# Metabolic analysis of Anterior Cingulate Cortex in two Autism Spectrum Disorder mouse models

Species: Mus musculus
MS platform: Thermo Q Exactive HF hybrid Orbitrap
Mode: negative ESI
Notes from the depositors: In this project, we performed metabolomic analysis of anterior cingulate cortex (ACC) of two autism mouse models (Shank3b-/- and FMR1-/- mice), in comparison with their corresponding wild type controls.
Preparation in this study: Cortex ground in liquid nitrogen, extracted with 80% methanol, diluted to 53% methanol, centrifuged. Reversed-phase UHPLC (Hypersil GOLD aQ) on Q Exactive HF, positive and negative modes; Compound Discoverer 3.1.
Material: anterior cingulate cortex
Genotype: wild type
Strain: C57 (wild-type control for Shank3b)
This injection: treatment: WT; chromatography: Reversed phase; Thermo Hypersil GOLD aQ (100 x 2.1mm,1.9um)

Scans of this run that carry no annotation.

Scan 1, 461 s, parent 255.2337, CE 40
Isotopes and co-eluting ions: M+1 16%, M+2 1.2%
strong (>30%): 255.2337
weak (<5%): 149.1309

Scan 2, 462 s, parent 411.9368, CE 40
strong (>30%): 59.0139 149.1381 235.9738
medium (5-30%): 84.0526 230.8918 370.9249

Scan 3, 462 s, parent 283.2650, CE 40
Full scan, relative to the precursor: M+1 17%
strong (>30%): 283.2650
weak (<5%): 283.1909

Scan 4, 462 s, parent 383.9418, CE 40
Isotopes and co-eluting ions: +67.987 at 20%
strong (>30%): 59.0140 235.9734
medium (5-30%): 193.9637 207.9797

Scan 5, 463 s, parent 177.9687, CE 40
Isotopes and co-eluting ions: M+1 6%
strong (>30%): 59.0140
weak (<5%): 90.9240 151.9530

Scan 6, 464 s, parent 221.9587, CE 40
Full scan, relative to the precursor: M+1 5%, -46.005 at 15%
strong (>30%): 59.0140 177.9684
medium (5-30%): 76.3316 130.9652

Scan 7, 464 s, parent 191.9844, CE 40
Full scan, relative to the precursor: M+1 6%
strong (>30%): 59.0140
weak (<5%): 107.9266

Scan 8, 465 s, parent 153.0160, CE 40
strong (>30%): 133.0097
medium (5-30%): 53.9246 88.0457 153.0169

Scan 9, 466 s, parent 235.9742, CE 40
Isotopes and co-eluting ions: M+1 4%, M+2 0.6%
strong (>30%): 59.0140
medium (5-30%): 191.9846
weak (<5%): 235.9740

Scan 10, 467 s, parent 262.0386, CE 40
strong (>30%): 64.0509 130.0176 131.0146 218.0322 262.0410
medium (5-30%): 71.0024

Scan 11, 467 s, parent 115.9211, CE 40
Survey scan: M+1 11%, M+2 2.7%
strong (>30%): 99.9261 115.9210

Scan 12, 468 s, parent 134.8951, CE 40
strong (>30%): 134.8951
weak (<5%): 99.9260 117.9191

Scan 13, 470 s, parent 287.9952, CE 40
strong (>30%): 59.0140
medium (5-30%): 120.8646 186.1968 195.9743

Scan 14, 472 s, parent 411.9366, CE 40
strong (>30%): 59.0139 147.0828 235.9730 302.2876
medium (5-30%): 139.0266

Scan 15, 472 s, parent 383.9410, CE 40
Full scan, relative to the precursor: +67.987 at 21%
strong (>30%): 59.0141 235.9744
medium (5-30%): 67.9225 207.9794

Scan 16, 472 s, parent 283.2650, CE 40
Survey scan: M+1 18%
strong (>30%): 283.2650
weak (<5%): 181.2203

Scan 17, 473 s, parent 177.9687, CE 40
strong (>30%): 59.0140
medium (5-30%): 90.9237
weak (<5%): 91.9319 151.9539

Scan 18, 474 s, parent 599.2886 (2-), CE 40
strong (>30%): 83.8315 98.2613 114.1827 144.8694 269.8671 977.4048

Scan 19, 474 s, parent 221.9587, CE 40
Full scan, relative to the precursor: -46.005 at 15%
strong (>30%): 59.0142 177.9681
medium (5-30%): 81.2993 158.2130 186.7654

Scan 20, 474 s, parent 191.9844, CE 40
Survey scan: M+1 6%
strong (>30%): 59.0141
medium (5-30%): 107.9267

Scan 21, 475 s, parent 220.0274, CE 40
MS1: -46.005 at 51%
strong (>30%): 220.0275
medium (5-30%): 156.5322

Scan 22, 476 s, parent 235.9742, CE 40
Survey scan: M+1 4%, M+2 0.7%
strong (>30%): 59.0140
medium (5-30%): 191.9846
weak (<5%): 235.9742

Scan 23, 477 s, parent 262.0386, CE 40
strong (>30%): 130.0174 131.0141 262.0383
medium (5-30%): 80.9369 143.9246 206.9764

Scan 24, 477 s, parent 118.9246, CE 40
strong (>30%): 118.9248
medium (5-30%): 101.9243
weak (<5%): 85.9496 99.9260 101.9307

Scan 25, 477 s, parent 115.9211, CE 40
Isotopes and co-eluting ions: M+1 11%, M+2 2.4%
strong (>30%): 99.9261 115.9210

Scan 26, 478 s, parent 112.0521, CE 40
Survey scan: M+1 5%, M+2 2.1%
strong (>30%): 112.0520
weak (<5%): 70.8428 86.1477 95.9055 106.5679

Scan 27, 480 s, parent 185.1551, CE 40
strong (>30%): 185.1555
medium (5-30%): 59.0139

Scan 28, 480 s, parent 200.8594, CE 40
strong (>30%): 99.9262 200.8598
medium (5-30%): 59.0140
weak (<5%): 100.9264

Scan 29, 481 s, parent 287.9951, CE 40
strong (>30%): 59.0140
medium (5-30%): 121.7952 122.0348 127.4752 139.9228 185.7697 207.7386

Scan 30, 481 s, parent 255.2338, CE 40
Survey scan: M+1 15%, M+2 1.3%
strong (>30%): 255.2338
weak (<5%): 255.1497 255.1712 255.3025

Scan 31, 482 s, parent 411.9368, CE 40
strong (>30%): 59.0140 235.9737 398.0216
medium (5-30%): 184.8190 264.1988 264.9284

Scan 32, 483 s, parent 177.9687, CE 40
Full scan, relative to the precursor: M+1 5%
strong (>30%): 59.0140
weak (<5%): 91.9319 151.9521

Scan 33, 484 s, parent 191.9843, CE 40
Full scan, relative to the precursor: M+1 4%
strong (>30%): 59.0140
medium (5-30%): 107.9265

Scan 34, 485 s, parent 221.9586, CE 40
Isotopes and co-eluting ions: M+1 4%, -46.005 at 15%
strong (>30%): 59.0140 177.9684
medium (5-30%): 172.9588

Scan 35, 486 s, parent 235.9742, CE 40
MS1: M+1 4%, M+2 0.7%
strong (>30%): 59.0140
medium (5-30%): 191.9846 235.9740

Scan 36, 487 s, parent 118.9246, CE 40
strong (>30%): 118.9248
medium (5-30%): 101.9243
weak (<5%): 92.1230 99.9263

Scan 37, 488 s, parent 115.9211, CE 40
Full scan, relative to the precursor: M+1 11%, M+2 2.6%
strong (>30%): 99.9262 115.9211

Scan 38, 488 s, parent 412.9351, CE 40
strong (>30%): 59.0141 78.0683 112.1272 172.9530 276.1681 349.1855 411.0498

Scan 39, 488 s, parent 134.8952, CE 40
strong (>30%): 134.8951
medium (5-30%): 99.9265

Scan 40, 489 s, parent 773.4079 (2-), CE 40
strong (>30%): 234.4259 244.9326 334.2816 461.4933 685.7473 720.8772 773.4139

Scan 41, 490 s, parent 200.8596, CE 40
strong (>30%): 99.9261 200.8598
medium (5-30%): 59.0141
weak (<5%): 100.9264

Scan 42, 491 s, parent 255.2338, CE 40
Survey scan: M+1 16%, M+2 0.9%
strong (>30%): 255.2338
weak (<5%): 255.0912 255.1701 255.3128

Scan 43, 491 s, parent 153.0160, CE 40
strong (>30%): 133.0096
medium (5-30%): 51.4915 73.2264 80.2211 101.1475 153.0173

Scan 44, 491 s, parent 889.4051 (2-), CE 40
strong (>30%): 186.3032 203.1478 327.5385 713.8701 880.9124 1049.6194

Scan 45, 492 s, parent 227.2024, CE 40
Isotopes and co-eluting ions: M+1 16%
strong (>30%): 227.2022
medium (5-30%): 66.6198

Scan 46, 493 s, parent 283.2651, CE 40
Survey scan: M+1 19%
strong (>30%): 283.2650
weak (<5%): 129.1401

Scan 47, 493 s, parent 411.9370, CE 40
strong (>30%): 59.0140 235.9742
medium (5-30%): 107.9276 114.8978 372.1609

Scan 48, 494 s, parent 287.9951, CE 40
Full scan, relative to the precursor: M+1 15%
strong (>30%): 59.0139
medium (5-30%): 112.1732

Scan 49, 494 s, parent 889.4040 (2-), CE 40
strong (>30%): 174.8177 224.4386 225.4164 345.4638 880.8894 889.4063 941.7639 1202.0585

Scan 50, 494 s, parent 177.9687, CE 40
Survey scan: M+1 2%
strong (>30%): 59.0140
weak (<5%): 90.9237

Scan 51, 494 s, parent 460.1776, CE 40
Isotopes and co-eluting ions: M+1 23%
strong (>30%): 143.0462 227.9077 306.0779 420.2484 434.1898

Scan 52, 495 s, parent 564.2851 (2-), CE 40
strong (>30%): 129.6410 171.8940 241.1210 285.8252 302.2855 773.1291

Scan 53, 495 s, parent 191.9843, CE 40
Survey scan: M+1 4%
strong (>30%): 59.0141
weak (<5%): 107.9267

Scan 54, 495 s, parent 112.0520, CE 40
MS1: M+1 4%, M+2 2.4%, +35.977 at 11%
strong (>30%): 112.0520

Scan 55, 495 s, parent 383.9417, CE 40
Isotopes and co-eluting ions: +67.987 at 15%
strong (>30%): 59.0140 235.9740
medium (5-30%): 89.0222 93.0911 207.9788 246.1063 303.3563 339.7975

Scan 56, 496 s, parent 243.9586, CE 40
strong (>30%): 142.9255 243.9577
medium (5-30%): 118.1577 141.9295

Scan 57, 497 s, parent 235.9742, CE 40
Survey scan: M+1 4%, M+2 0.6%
strong (>30%): 59.0140
medium (5-30%): 191.9846 235.9742
weak (<5%): 208.9510

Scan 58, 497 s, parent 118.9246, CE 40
strong (>30%): 118.9248
medium (5-30%): 101.9244
weak (<5%): 99.9262 101.9306 113.0919

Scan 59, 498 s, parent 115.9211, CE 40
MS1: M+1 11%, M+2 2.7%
strong (>30%): 99.9261 115.9210

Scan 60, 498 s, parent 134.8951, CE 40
strong (>30%): 134.8951
medium (5-30%): 99.9262
weak (<5%): 66.0548
